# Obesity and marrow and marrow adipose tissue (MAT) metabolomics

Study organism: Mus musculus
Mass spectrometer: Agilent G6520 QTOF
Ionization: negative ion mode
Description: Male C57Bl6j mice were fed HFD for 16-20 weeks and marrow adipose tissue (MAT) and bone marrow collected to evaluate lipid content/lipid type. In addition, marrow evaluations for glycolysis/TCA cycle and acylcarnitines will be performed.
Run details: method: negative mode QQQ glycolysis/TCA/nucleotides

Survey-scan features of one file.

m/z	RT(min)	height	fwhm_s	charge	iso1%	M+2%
460.237	19.83	4.5e2	17	-	-	-
253.024	19.83	4.0e2	7	-	-	-
390.252	19.83	3.9e2	15	-	-	-
270.899	19.85	5.7e2	15	-	-	-
456.833	19.85	4.4e2	23	-	-	-
661.368	19.85	3.3e2	21	-	-	-
332.137	19.85	3.1e2	8	-	-	-
474.845	19.87	8.5e2	48	-	-	-
233.063	19.87	8.0e2	12	-	-	-
446.239	19.87	7.9e2	17	-	-	-
505.283	19.87	7.7e2	25	-	-	-
119.035	19.87	5.4e2	14	-	-	-
419.211	19.87	5.1e2	12	-	-	-
398.865	19.87	5.0e2	70	-	-	-
440.877	19.87	5.0e2	12	-	-	-
474.264	19.87	4.5e2	6	-	-	-
663.352	19.87	4.3e2	7	-	-	-
420.226	19.87	4.1e2	13	-	-	-
306.077	19.87	3.8e2	10	-	-	-
445.248	19.88	5.6e2	30	-	-	-
408.286	19.88	5.2e2	27	-	-	-
316.063	19.88	4.7e2	6	-	-	-
276.930	19.88	4.2e2	6	-	-	-
516.292	19.90	4.0e2	10	-	-	-
332.147	19.90	3.9e2	6	-	-	-
345.092	19.92	8.3e2	28	-	-	-
235.924	19.92	5.3e2	11	-	-	-
579.338	19.92	5.0e2	13	-	-	-
471.263	19.92	4.7e2	18	-	-	-
447.277	19.92	4.6e2	7	-	-	-
297.825	19.92	4.3e2	18	-	-	-
250.981	19.92	3.8e2	10	-	-	-
350.865	19.93	5.2e2	8	-	-	-
176.046	19.93	4.7e2	20	-	-	-
475.843	19.93	4.0e2	11	-	-	-
329.096	19.93	3.9e2	9	-	-	-
544.306	19.95	4.1e2	8	-	-	-
253.219	19.95	4.1e2	8	-	-	-
290.911	19.96	5.8e2	6	-	-	-
664.333	19.96	3.2e2	17	-	-	-
272.884	19.98	5.2e2	7	-	-	-
260.918	19.98	4.0e2	12	-	-	-
388.136	19.98	3.8e2	15	-	-	-
476.841	19.98	3.0e2	10	-	-	-
279.235	20.00	5.2e2	8	-	-	-
531.313	20.00	3.7e2	5	-	-	-
395.870	20.01	5.8e2	113	-	-	-
434.292	20.03	4.5e2	10	-	-	-
330.921	20.05	8.4e2	42	-	-	-
681.347	20.05	4.4e2	22	-	-	-
527.284	20.08	4.6e2	5	-	-	-
291.088	20.10	5.8e2	17	-	-	-
475.269	20.10	5.2e2	13	-	-	-
341.033	20.10	4.6e2	15	-	-	-
490.280	20.11	8.3e2	30	-	-	-
446.242	20.11	6.4e2	89	-	-	-
447.275	20.11	5.8e2	12	-	-	-
460.236	20.11	5.8e2	7	-	-	-
235.926	20.11	5.3e2	4	-	-	-
289.099	20.11	4.7e2	7	-	-	-
544.311	20.11	3.2e2	9	-	-	-
250.979	20.13	7.3e2	9	-	-	-
430.838	20.13	6.7e2	71	-	-	-
449.295	20.13	6.6e2	11	-	-	-
398.861	20.13	5.1e2	15	-	-	-
212.930	20.13	4.4e2	11	-	-	-
274.883	20.13	4.3e2	12	-	-	-
136.891	20.13	4.1e2	14	-	-	-
727.360	20.13	3.9e2	11	-	-	-
578.818	20.13	3.4e2	16	-	-	-
284.269	20.15	7.2e2	52	-	-	-
476.326	20.15	3.9e2	8	-	-	-
274.052	20.16	7.9e2	33	-	-	-
499.282	20.16	7.5e2	37	-	-	-
371.871	20.16	7.0e2	30	-	-	-
418.232	20.16	6.8e2	34	-	-	-
233.061	20.16	6.4e2	10	-	-	-
402.997	20.16	5.8e2	28	-	-	-
253.219	20.16	5.7e2	17	-	-	-
119.033	20.16	5.7e2	16	-	-	-
316.065	20.16	5.4e2	17	-	-	-
332.919	20.16	5.2e2	12	-	-	-
435.289	20.16	4.3e2	5	-	-	-
638.329	20.16	3.5e2	13	-	-	-
317.095	20.16	3.3e2	8	-	-	-
412.830	20.18	7.9e2	15	-	-	-
464.270	20.18	7.9e2	46	-	-	-
532.317	20.18	7.3e2	48	-	-	-
237.006	20.18	7.3e2	8	-	-	-
502.269	20.18	6.1e2	82	-	-	-
637.339	20.18	5.9e2	33	-	-	-
445.240	20.18	5.8e2	9	-	-	-
527.275	20.18	5.2e2	6	-	-	-
490.805	20.18	4.5e2	33	-	-	-
663.352	20.18	4.2e2	20	-	-	-
353.857	20.18	4.1e2	12	-	-	-
415.180	20.18	3.6e2	4	-	-	-
297.825	20.18	3.3e2	7	-	-	-
472.253	20.20	6.5e2	20	-	-	-
248.043	20.20	5.5e2	12	-	-	-
401.199	20.20	5.5e2	7	-	-	-
130.993	20.20	5.4e2	12	-	-	-
475.846	20.20	5.1e2	9	-	-	-
663.343	20.20	5.0e2	32	-	-	-
673.339	20.20	4.7e2	8	-	-	-
636.363	20.20	4.0e2	9	-	-	-
505.287	20.21	8.2e2	30	-	-	-
256.240	20.21	7.4e2	14	-	-	-
419.220	20.21	7.4e2	11	-	-	-
491.276	20.21	6.1e2	46	-	-	-
579.332	20.21	5.9e2	68	-	-	-
214.915	20.21	5.5e2	66	-	-	-
697.353	20.21	5.2e2	33	-	-	-
276.933	20.21	5.0e2	14	-	-	-
306.073	20.21	4.4e2	22	-	-	-
358.160	20.21	4.0e2	10	-	-	-
260.916	20.21	3.1e2	4	-	-	-
259.923	20.23	7.8e2	83	-	-	-
330.924	20.23	7.6e2	17	-	-	-
477.265	20.23	7.5e2	32	-	-	-
155.948	20.23	5.4e2	57	-	-	-
456.833	20.23	5.3e2	41	-	-	-
272.887	20.23	4.9e2	17	-	-	-
347.087	20.23	3.7e2	4	-	-	-
519.282	20.23	3.6e2	27	-	-	-
531.305	20.25	6.4e2	16	-	-	-
434.298	20.25	5.6e2	22	-	-	-
637.346	20.25	5.3e2	9	-	-	-
390.254	20.25	4.6e2	17	-	-	-
605.348	20.25	3.8e2	27	-	-	-
546.318	20.28	5.1e2	25	-	-	-
444.861	20.28	5.1e2	10	-	-	-
474.261	20.28	4.6e2	10	-	-	-
348.878	20.30	7.6e2	10	-	-	-
534.811	20.30	6.8e2	87	-	-	-
445.247	20.30	3.7e2	8	-	-	-
485.267	20.31	6.0e2	81	-	-	-
116.072	20.31	5.8e2	55	-	-	-
486.252	20.31	5.3e2	6	-	-	-
279.231	20.31	5.1e2	13	-	-	-
235.924	20.31	4.7e2	7	-	-	-
306.080	20.33	4.1e2	6	-	-	-
368.883	20.33	3.6e2	14	-	-	-
486.259	20.35	8.0e2	30	-	-	-
290.907	20.35	7.3e2	11	-	-	-
398.868	20.35	5.1e2	13	-	-	-
367.886	20.36	6.9e2	24	-	-	-
764.051	20.36	6.9e2	6	-	-	-
327.022	20.36	6.1e2	10	-	-	-
313.906	20.36	4.2e2	10	-	-	-
444.868	20.38	5.2e2	29	-	-	-
485.274	20.38	3.7e2	13	-	-	-
130.086	20.40	3.6e2	7	-	-	-
314.911	20.41	7.0e2	8	-	-	-
531.312	20.41	4.7e2	13	-	-	-
412.823	20.43	7.1e2	10	-	-	-
514.296	20.43	4.3e2	5	-	-	-
637.333	20.43	4.3e2	6	-	-	-
155.947	20.43	4.3e2	12	-	-	-
528.291	20.43	3.6e2	9	-	-	-
727.362	20.43	3.1e2	9	-	-	-
372.868	20.45	7.2e2	79	-	-	-
681.350	20.45	3.0e2	14	-	-	-
260.919	20.46	5.5e2	32	-	-	-
179.030	20.46	4.5e2	11	-	-	-
249.115	20.48	6.2e2	9	-	-	-
300.022	20.48	4.2e2	8	-	-	-
147.031	20.48	3.5e2	7	-	-	-
531.300	20.51	4.8e2	23	-	-	-
474.266	20.51	4.0e2	10	-	-	-
134.037	20.53	8.6e2	11	-	-	-
136.936	20.53	7.0e2	58	-	-	-
380.907	20.53	4.7e2	13	-	-	-
460.233	20.53	3.9e2	12	-	-	-
471.257	20.53	3.2e2	15	-	-	-
417.103	20.55	8.5e2	13	-	-	-
377.994	20.55	7.9e2	12	-	-	-
196.037	20.55	7.8e2	10	-	-	-
411.082	20.55	6.6e2	13	-	-	-
476.841	20.55	3.1e2	14	-	-	-
152.987	20.56	8.0e2	8	-	-	-
449.295	20.56	5.8e2	53	-	-	-
129.025	20.56	5.3e2	10	-	-	-
661.378	20.56	3.2e2	10	-	-	-
504.295	20.58	8.2e2	21	-	-	-
529.296	20.58	7.7e2	70	-	-	-
371.974	20.58	7.4e2	5	-	-	-
116.071	20.58	7.1e2	11	-	-	-
517.291	20.58	6.2e2	10	-	-	-
516.288	20.58	5.2e2	13	-	-	-
332.917	20.58	5.1e2	29	-	-	-
636.359	20.58	4.7e2	9	-	-	-
506.298	20.58	4.4e2	17	-	-	-
419.218	20.59	6.1e2	22	-	-	-
671.338	20.59	5.2e2	12	-	-	-
546.317	20.59	3.8e2	10	-	-	-
578.816	20.59	3.1e2	5	-	-	-
544.303	20.59	3.1e2	10	-	-	-
418.230	20.61	7.7e2	69	-	-	-
447.270	20.61	6.7e2	9	-	-	-
345.095	20.61	6.6e2	24	-	-	-
444.863	20.61	4.9e2	8	-	-	-
519.285	20.61	3.9e2	19	-	-	-
635.359	20.63	7.9e2	72	-	-	-
313.909	20.63	6.3e2	45	-	-	-
402.997	20.63	5.3e2	23	-	-	-
490.804	20.63	5.2e2	11	-	-	-
673.340	20.63	4.8e2	58	-	-	-
472.248	20.63	4.4e2	7	-	-	-
332.141	20.63	4.0e2	8	-	-	-
326.026	20.63	3.8e2	10	-	-	-
513.297	20.64	8.5e2	75	1	52	-
637.340	20.64	7.3e2	10	1	51	-
505.280	20.64	7.0e2	7	-	-	-
194.907	20.64	6.3e2	35	-	-	-
233.063	20.64	6.0e2	8	-	-	-
474.262	20.64	5.8e2	5	-	-	-
176.046	20.64	5.3e2	18	-	-	-
272.889	20.64	4.2e2	8	-	-	-
408.280	20.64	3.4e2	5	-	-	-
490.276	20.68	7.5e2	8	-	-	-
378.997	20.68	6.4e2	9	-	-	-
472.256	20.68	4.9e2	11	-	-	-
276.935	20.68	3.7e2	13	-	-	-
520.306	20.68	2.9e2	10	-	-	-
699.348	20.69	3.5e2	20	-	-	-
398.867	20.71	6.7e2	28	-	-	-
119.034	20.71	5.1e2	18	-	-	-
250.980	20.71	4.1e2	10	-	-	-
518.848	20.71	3.6e2	7	-	-	-
290.907	20.73	8.7e2	21	-	-	-
458.228	20.73	4.9e2	21	-	-	-
475.845	20.73	4.1e2	47	-	-	-
605.352	20.73	3.3e2	9	-	-	-
578.818	20.73	3.3e2	4	-	-	-
116.071	20.74	5.0e2	7	-	-	-
395.870	20.76	7.2e2	34	-	-	-
517.284	20.76	7.0e2	43	-	-	-
534.814	20.78	6.6e2	16	-	-	-
445.241	20.78	5.7e2	26	-	-	-
253.020	20.78	5.3e2	18	-	-	-
444.871	20.78	4.1e2	11	-	-	-
270.905	20.81	6.0e2	4	-	-	-
274.054	20.81	5.2e2	23	-	-	-
401.202	20.81	3.9e2	11	-	-	-
440.874	20.83	6.1e2	57	-	-	-
233.062	20.83	4.7e2	7	-	-	-
663.336	20.83	3.5e2	9	-	-	-
434.298	20.86	5.0e2	31	-	-	-
476.843	20.86	3.5e2	15	-	-	-
338.897	20.89	8.2e2	109	-	-	-
260.921	20.89	4.0e2	24	-	-	-
486.253	20.91	7.1e2	9	-	-	-
378.990	20.91	5.9e2	4	-	-	-
671.341	20.91	5.2e2	16	-	-	-
420.223	20.91	4.4e2	22	-	-	-
464.276	20.91	4.3e2	9	-	-	-
506.301	20.91	4.1e2	14	-	-	-
460.231	20.91	3.7e2	11	-	-	-
290.909	20.93	8.1e2	15	-	-	-
274.051	20.93	4.9e2	14	-	-	-
279.233	20.94	7.0e2	7	-	-	-
445.247	20.94	3.3e2	8	-	-	-
530.322	20.96	8.7e2	78	-	-	-
412.829	20.96	8.0e2	12	-	-	-
518.851	20.96	4.3e2	10	-	-	-
637.328	20.99	5.4e2	13	-	-	-
348.874	21.01	8.3e2	13	-	-	-
419.214	21.01	5.4e2	12	-	-	-
341.037	21.01	3.0e2	8	-	-	-
270.901	21.03	5.9e2	34	-	-	-
339.034	21.03	5.2e2	18	-	-	-
289.093	21.03	4.7e2	12	-	-	-
345.087	21.04	5.2e2	11	-	-	-
546.317	21.04	4.3e2	13	-	-	-
637.337	21.06	4.3e2	7	-	-	-
519.282	21.06	3.1e2	12	-	-	-
348.876	21.08	8.2e2	89	-	-	-
390.254	21.08	3.1e2	8	-	-	-
505.283	21.09	7.9e2	51	-	-	-
249.112	21.09	6.4e2	8	-	-	-
155.947	21.09	6.1e2	42	-	-	-
326.020	21.09	5.2e2	25	-	-	-
291.091	21.09	5.0e2	26	-	-	-
176.048	21.09	4.6e2	7	-	-	-
211.931	21.09	3.8e2	8	-	-	-
353.857	21.09	3.7e2	19	-	-	-
279.235	21.11	5.9e2	11	-	-	-
486.256	21.11	5.5e2	19	-	-	-
671.335	21.11	5.4e2	34	-	-	-
402.997	21.11	5.0e2	9	-	-	-
368.885	21.11	4.9e2	28	-	-	-
253.021	21.13	5.3e2	9	-	-	-
408.284	21.13	4.2e2	15	-	-	-
350.862	21.13	3.8e2	9	-	-	-
156.945	21.14	3.9e2	27	-	-	-
297.824	21.14	3.5e2	13	-	-	-
398.864	21.16	6.8e2	64	-	-	-
388.136	21.16	4.1e2	11	-	-	-
476.841	21.16	3.5e2	10	-	-	-
274.054	21.18	5.0e2	6	-	-	-
460.236	21.18	4.0e2	17	-	-	-
235.924	21.19	4.8e2	26	-	-	-
332.918	21.19	3.0e2	16	-	-	-
456.833	21.22	6.5e2	118	-	-	-
339.038	21.22	5.6e2	21	-	-	-
402.998	21.24	6.5e2	14	-	-	-
532.320	21.24	4.5e2	27	-	-	-
155.947	21.24	4.0e2	9	-	-	-
471.255	21.24	3.8e2	15	-	-	-
256.238	21.26	7.6e2	59	-	-	-
290.909	21.26	7.1e2	10	-	-	-
513.302	21.26	6.7e2	8	-	-	-
490.803	21.26	6.6e2	132	-	-	-
134.895	21.26	6.5e2	34	-	-	-
309.104	21.26	6.4e2	16	-	-	-
233.061	21.26	5.6e2	19	-	-	-
111.007	21.26	3.7e2	13	-	-	-
535.814	21.26	3.6e2	12	-	-	-
515.286	21.27	8.7e2	48	-	-	-
464.271	21.27	6.1e2	24	-	-	-
446.236	21.27	5.4e2	16	-	-	-
637.344	21.27	5.1e2	10	-	-	-
279.234	21.29	5.3e2	10	-	-	-
344.000	21.29	4.3e2	7	-	-	-
260.922	21.29	4.2e2	7	-	-	-
420.224	21.29	3.8e2	8	-	-	-
401.199	21.29	3.0e2	7	-	-	-
485.274	21.31	5.1e2	20	-	-	-
166.976	21.32	4.3e2	5	-	-	-
663.340	21.32	3.6e2	21	-	-	-
209.935	21.34	8.7e2	17	-	-	-
214.914	21.34	4.4e2	17	-	-	-
474.267	21.34	3.6e2	7	-	-	-
477.268	21.36	5.8e2	19	-	-	-
486.261	21.37	5.5e2	6	-	-	-
534.811	21.39	8.5e2	151	-	-	-
430.838	21.41	6.0e2	26	-	-	-
176.045	21.41	4.9e2	34	-	-	-
372.865	21.41	4.7e2	6	-	-	-
464.268	21.42	6.2e2	13	-	-	-
211.933	21.42	4.6e2	15	-	-	-
419.216	21.42	4.1e2	10	-	-	-
518.852	21.42	2.9e2	17	-	-	-
491.268	21.44	5.7e2	56	-	-	-
529.293	21.46	6.3e2	52	-	-	-
535.808	21.46	3.6e2	11	-	-	-
274.053	21.47	4.5e2	35	-	-	-
673.330	21.47	3.9e2	8	-	-	-
173.075	21.49	3.1e2	5	-	-	-
313.909	21.51	6.5e2	35	-	-	-
279.232	21.51	5.4e2	24	-	-	-
156.946	21.51	4.4e2	7	-	-	-
270.903	21.51	4.4e2	12	-	-	-
434.299	21.52	4.8e2	28	-	-	-
544.311	21.54	3.5e2	11	-	-	-
546.324	21.54	3.5e2	12	-	-	-
327.019	21.56	8.1e2	25	-	-	-
259.922	21.56	6.6e2	11	-	-	-
470.257	21.57	8.0e2	61	-	-	-
490.283	21.57	7.0e2	54	-	-	-
284.269	21.57	6.5e2	54	-	-	-
306.075	21.57	5.8e2	8	-	-	-
446.244	21.59	6.9e2	9	-	-	-
477.273	21.59	5.1e2	10	-	-	-
372.974	21.59	4.1e2	5	-	-	-
289.908	21.61	7.3e2	12	-	-	-
663.332	21.61	3.5e2	7	-	-	-
395.869	21.64	7.7e2	135	-	-	-
430.837	21.64	5.8e2	24	-	-	-
235.923	21.64	3.8e2	16	-	-	-
168.990	21.64	3.8e2	9	-	-	-
446.237	21.66	5.9e2	7	-	-	-
486.254	21.66	4.9e2	24	-	-	-
444.865	21.66	4.4e2	20	-	-	-
257.927	21.67	6.8e2	14	-	-	-
339.038	21.67	5.6e2	7	-	-	-
419.214	21.67	4.4e2	20	-	-	-
673.335	21.67	3.2e2	8	-	-	-
671.328	21.69	3.7e2	9	-	-	-
491.273	21.71	5.1e2	16	-	-	-
449.291	21.71	4.8e2	33	-	-	-
353.859	21.71	3.9e2	5	-	-	-
464.270	21.72	7.3e2	9	-	-	-
343.996	21.72	7.0e2	21	-	-	-
291.091	21.72	5.7e2	16	-	-	-
445.236	21.72	5.4e2	10	-	-	-
274.051	21.72	4.7e2	9	-	-	-
276.931	21.72	4.0e2	15	-	-	-
116.072	21.72	3.9e2	6	-	-	-
474.253	21.72	3.7e2	12	-	-	-
518.852	21.72	3.2e2	6	-	-	-
119.033	21.74	4.7e2	6	-	-	-
326.024	21.76	3.0e2	15	-	-	-
505.288	21.77	6.1e2	8	-	-	-
155.947	21.77	5.3e2	27	-	-	-
505.282	21.79	6.2e2	7	-	-	-
338.894	21.79	5.8e2	11	-	-	-
398.870	21.79	4.5e2	7	-	-	-
418.227	21.81	6.3e2	38	-	-	-
